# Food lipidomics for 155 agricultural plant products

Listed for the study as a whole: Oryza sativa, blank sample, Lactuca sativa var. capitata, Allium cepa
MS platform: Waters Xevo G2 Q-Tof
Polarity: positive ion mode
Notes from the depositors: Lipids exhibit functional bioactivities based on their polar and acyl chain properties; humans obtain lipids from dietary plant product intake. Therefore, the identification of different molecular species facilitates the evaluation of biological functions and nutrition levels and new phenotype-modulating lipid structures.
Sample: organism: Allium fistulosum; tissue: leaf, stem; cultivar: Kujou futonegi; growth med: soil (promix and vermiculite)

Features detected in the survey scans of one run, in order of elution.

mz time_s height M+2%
551.422 303 1.5e3 -
691.508 303 6.2e2 -
919.559 303 4.0e2 -
577.504 305 1.6e3 -
624.542 305 1.1e3 -
617.502 305 6.8e2 -
757.563 305 6.1e2 -
207.159 305 3.3e2 -
793.647 307 1.2e3 -
688.488 307 6.7e2 -
1007.638 307 6.4e2 -
149.022 307 5.1e2 -
279.155 307 3.6e2 -
844.588 309 1.1e3 -
690.515 309 6.8e2 -
554.448 309 6.4e2 -
893.928 312 1.3e3 -
899.544 312 1.0e3 -
894.023 312 7.7e2 -
1339.802 313 7.8e2 -
682.647 315 1.3e3 -
662.572 315 1.2e3 -
940.545 315 6.6e2 -
895.022 315 4.5e2 -
897.117 315 4.3e2 -
925.541 315 3.7e2 -
624.548 316 1.6e3 -
910.534 316 1.1e3 -
149.934 316 4.7e2 -
804.668 316 4.4e2 -
689.484 316 4.1e2 -
1018.743 318 1.3e3 -
785.585 318 1.0e3 -
496.484 318 9.3e2 -
916.529 318 5.4e2 -
845.589 318 3.9e2 -
789.634 319 1.4e3 -
800.606 319 1.1e3 -
873.581 319 1.1e3 -
761.599 319 5.7e2 -
460.368 319 5.5e2 -
762.589 319 5.0e2 -
862.612 319 2.9e2 -
493.497 319 2.7e2 -
171.150 319 2.7e2 -
551.429 320 9.4e2 -
716.516 320 5.4e2 -
555.446 320 4.1e2 -
580.542 322 1.3e3 -
780.551 322 1.3e3 -
953.601 322 1.1e3 -
829.644 322 9.3e2 -
845.605 323 8.3e2 -
781.527 323 6.3e2 -
870.635 323 5.6e2 -
650.572 323 4.7e2 -
578.536 323 3.8e2 -
778.540 323 3.5e2 -
818.656 323 3.3e2 -
977.601 325 4.5e2 -
664.610 325 3.2e2 -
748.610 326 1.5e3 -
768.645 326 8.2e2 -
789.603 326 7.7e2 -
714.504 326 7.5e2 -
597.429 326 5.9e2 -
659.604 328 1.5e3 -
844.608 328 1.4e3 -
660.605 328 1.3e3 -
594.528 328 9.0e2 -
617.602 328 7.8e2 -
170.131 328 6.9e2 -
826.611 328 5.3e2 -
341.299 330 9.6e2 -
909.513 330 4.1e2 -
337.271 332 1.6e3 -
873.582 332 1.5e3 -
621.545 332 8.0e2 -
894.410 332 6.7e2 -
1217.852 332 3.1e2 -
952.589 334 9.1e2 -
604.532 334 7.9e2 -
550.407 334 6.9e2 -
679.583 334 4.8e2 -
891.511 334 3.6e2 -
792.680 334 2.9e2 -
810.681 335 1.4e3 -
665.586 335 1.1e3 -
118.085 335 4.9e2 -
593.595 336 1.2e3 -
802.642 336 1.1e3 -
1193.842 336 9.9e2 -
190.957 336 9.2e2 -
757.548 336 7.6e2 -
662.602 336 6.2e2 -
998.762 336 3.9e2 -
870.627 338 5.9e2 -
896.670 338 5.8e2 -
845.624 338 4.6e2 -
671.623 338 4.3e2 -
784.591 339 1.1e3 -
860.647 339 9.6e2 -
832.685 339 6.3e2 -
397.384 339 5.9e2 -
716.495 339 3.3e2 -
952.745 339 3.2e2 -
626.567 339 3.0e2 -
1575.161 340 8.7e2 -
1008.712 340 5.4e2 -
916.572 341 1.4e3 -
980.759 341 1.2e3 -
996.777 341 1.1e3 -
575.509 341 6.7e2 -
613.481 341 4.9e2 -
908.517 341 4.2e2 -
167.035 341 4.0e2 -
465.473 341 4.0e2 -
705.632 341 3.7e2 -
817.679 342 1.2e3 -
804.675 342 1.1e3 -
568.424 342 5.9e2 -
1043.793 342 4.7e2 -
715.499 342 4.4e2 -
707.597 342 3.9e2 -
576.498 342 2.9e2 -
995.769 342 1.1e3 -
147.932 342 8.5e2 -
908.613 342 6.7e2 -
799.620 342 6.4e2 -
569.437 342 5.8e2 -
818.672 342 5.1e2 -
778.526 342 4.2e2 -
171.150 342 4.1e2 -
578.515 342 3.6e2 -
757.579 342 2.8e2 -
644.615 343 1.0e3 -
885.540 343 9.8e2 -
568.441 343 3.4e2 -
915.536 344 9.4e2 -
785.582 344 7.5e2 -
761.578 344 5.7e2 -
1001.779 344 5.3e2 -
536.436 344 5.0e2 -
882.666 344 3.4e2 -
818.643 344 8.1e2 -
785.568 344 5.8e2 -
691.508 344 3.8e2 -
685.618 344 3.4e2 -
875.713 345 9.2e2 -
687.629 345 7.9e2 -
747.584 345 6.8e2 -
1021.786 345 5.9e2 -
575.490 345 5.5e2 -
207.156 345 3.6e2 -
1000.741 346 1.4e3 -
873.539 346 9.2e2 -
1051.732 346 8.0e2 -
781.555 346 7.7e2 -
903.551 346 7.2e2 -
1001.764 346 7.0e2 -
799.602 346 3.3e2 -
689.502 346 2.9e2 -
785.683 347 8.2e2 -
614.575 347 6.7e2 -
829.634 347 6.5e2 -
847.637 347 4.7e2 -
845.607 347 4.1e2 -
885.572 348 8.5e2 -
892.532 348 5.0e2 -
750.622 348 4.9e2 -
992.738 348 4.2e2 -
916.576 348 3.1e2 -
790.662 348 2.9e2 -
757.558 348 9.4e2 -
559.519 348 8.1e2 -
856.667 348 6.7e2 -
378.330 348 6.2e2 -
1192.866 348 5.2e2 -
836.620 348 5.0e2 -
397.389 348 3.8e2 -
573.480 348 3.4e2 -
540.514 349 1.5e3 -
448.839 349 1.5e3 -
749.624 349 5.0e2 -
960.653 349 4.7e2 -
691.499 349 3.6e2 -
897.656 349 6.4e2 -
908.534 349 5.3e2 -
715.521 349 3.6e2 -
812.614 349 3.0e2 -
766.612 349 2.6e2 -
369.350 350 1.3e3 -
802.634 350 6.0e2 -
279.160 350 4.8e2 -
954.746 352 1.1e3 -
551.421 352 9.5e2 -
844.609 352 8.1e2 -
149.023 352 7.7e2 -
170.128 352 7.7e2 -
897.711 352 5.8e2 -
370.355 352 5.6e2 -
555.449 352 2.6e2 -
894.552 354 1.5e3 -
688.615 354 1.3e3 -
882.640 354 5.2e2 -
1161.541 354 4.9e2 -
392.275 354 3.5e2 -
873.646 356 1.1e3 -
149.019 356 5.7e2 -
841.670 356 3.7e2 -
118.088 356 3.7e2 -
982.776 357 8.1e2 -
551.432 357 7.3e2 -
687.639 360 1.3e3 -
1159.514 360 1.1e3 -
429.371 360 8.3e2 -
1160.539 360 8.2e2 -
840.639 360 7.5e2 -
1221.867 360 5.2e2 -
750.609 360 2.8e2 -
1007.789 362 1.0e3 -
766.623 362 9.1e2 -
1006.779 362 9.1e2 -
1159.552 362 6.9e2 -
873.137 363 8.5e2 -
873.033 363 4.4e2 -
689.496 363 3.6e2 -
698.667 365 1.0e3 -
1028.805 365 9.0e2 -
1029.784 365 7.3e2 -
171.150 367 4.9e2 -
673.487 367 2.7e2 -
783.556 369 6.2e2 -
909.526 369 4.9e2 -
846.694 369 4.7e2 -
838.663 371 1.4e3 -
688.491 371 1.1e3 -
165.127 371 1.0e3 -
759.592 371 9.9e2 -
786.602 371 9.9e2 -
756.555 371 7.5e2 -
715.519 371 5.6e2 -
712.490 371 5.0e2 -
787.592 371 4.4e2 -
465.460 373 1.6e3 -
784.575 373 1.2e3 -
856.684 373 8.2e2 -
907.526 373 5.8e2 -
844.593 373 5.0e2 -
757.570 373 3.3e2 -
901.558 374 1.2e3 -
408.452 374 1.1e3 -
646.591 374 7.2e2 -
697.468 374 3.7e2 -
876.563 374 2.9e2 -
910.526 374 2.6e2 -
785.550 376 3.9e2 -
674.476 376 2.9e2 -
575.503 378 7.3e2 -
786.618 378 4.7e2 -
613.481 378 4.1e2 -
1031.808 380 1.3e3 -
831.655 380 9.5e2 -
1461.979 380 6.1e2 -
203.179 380 5.8e2 -
683.589 380 5.6e2 -
886.581 380 4.0e2 -
868.660 380 3.0e2 -
759.567 381 1.0e3 -
786.580 381 7.9e2 -
531.487 381 7.1e2 -
1031.764 381 6.0e2 -
1010.854 381 4.6e2 -
780.039 381 4.3e2 -
886.751 381 3.6e2 -
1008.764 381 2.8e2 -
875.277 382 1.3e3 -
1177.836 382 6.8e2 -
760.580 382 5.4e2 -
217.195 382 4.2e2 -
828.636 382 4.0e2 -
716.515 383 6.6e2 -
781.552 383 6.1e2 -
1460.964 383 5.7e2 -
190.959 383 4.8e2 -
536.438 383 3.5e2 -
716.655 385 4.9e2 -
894.691 385 2.8e2 -
749.621 386 9.1e2 -
1198.892 386 8.2e2 -
633.561 386 6.5e2 -
1199.917 386 5.6e2 -
1203.866 386 3.6e2 -
609.551 387 3.2e2 -
535.422 388 6.1e2 -
461.371 388 4.4e2 -
868.667 388 4.4e2 -
129.105 388 3.4e2 -
784.568 389 9.8e2 -
871.479 389 7.0e2 -
621.563 389 6.8e2 -
750.619 389 5.7e2 -
620.574 389 5.2e2 -
715.504 389 4.2e2 -
706.636 390 6.0e2 -
167.035 390 5.6e2 -
798.647 390 5.5e2 -
763.609 390 3.8e2 -
437.469 390 7.6e2 -
878.667 390 5.6e2 -
456.503 390 5.2e2 -
908.514 390 4.7e2 -
821.625 390 3.5e2 -
907.566 390 3.4e2 -
887.568 390 3.1e2 -
784.660 391 1.2e3 -
907.530 391 6.0e2 -
454.495 391 5.7e2 -
765.617 391 4.6e2 -
697.473 391 2.8e2 -
904.532 392 7.8e2 -
338.338 392 6.0e2 -
785.657 392 5.5e2 -
896.712 392 5.4e2 -
821.657 392 3.9e2 -
905.542 393 1.6e3 -
149.931 393 1.1e3 -
714.499 393 1.0e3 -
812.647 393 9.3e2 -
715.513 393 5.3e2 -
129.100 393 3.9e2 -
423.458 393 3.3e2 -
784.599 393 8.3e2 -
813.671 393 6.3e2 -
785.592 393 5.2e2 -
207.164 393 3.8e2 -
796.626 393 3.4e2 -
696.608 393 3.1e2 -
757.549 394 3.0e2 -
241.204 394 2.9e2 -
874.575 395 1.3e3 -
718.665 395 1.2e3 -
874.747 395 6.0e2 -
190.964 395 5.1e2 -
690.519 395 4.5e2 -
896.728 395 4.3e2 -
897.721 396 7.0e2 -
1032.816 396 4.1e2 -
823.666 396 3.4e2 -
780.555 397 7.3e2 -
882.662 397 2.7e2 -
429.323 398 1.2e3 -
398.381 398 8.4e2 -
885.707 398 7.4e2 -
910.754 398 4.0e2 -
760.580 398 3.8e2 -
885.749 398 3.6e2 -
782.580 399 1.2e3 -
844.732 399 9.7e2 -
188.958 399 9.2e2 -
1461.979 399 4.0e2 -
880.642 400 7.6e2 -
893.516 400 6.0e2 -
738.698 400 4.4e2 -
829.721 400 3.6e2 -
787.596 400 3.6e2 -
973.650 400 3.2e2 -
757.560 400 3.2e2 -
825.686 400 2.7e2 -
1462.960 400 1.3e3 -
827.714 400 1.1e3 -
338.344 400 4.9e2 -
844.763 400 4.5e2 -
429.317 400 3.4e2 -
171.150 401 7.7e2 -
886.753 401 7.4e2 -
930.617 401 3.8e2 -
915.569 401 3.0e2 -
710.480 401 2.9e2 -
782.570 401 1.3e3 -
759.556 401 1.1e3 -
892.520 401 7.2e2 -
1460.933 401 4.2e2 -
633.616 401 3.9e2 -
766.653 401 3.2e2 -
872.705 402 9.2e2 -
928.779 402 4.4e2 -
689.484 402 3.5e2 -
129.104 402 3.5e2 -
716.495 402 3.3e2 -
850.614 402 1.4e3 65
871.715 402 8.0e2 -
715.506 402 6.0e2 -
786.614 402 5.0e2 -
973.618 402 4.4e2 -
207.159 402 4.3e2 -
719.481 402 3.2e2 -
449.337 402 2.8e2 -
170.129 403 1.3e3 -
907.540 403 4.1e2 -
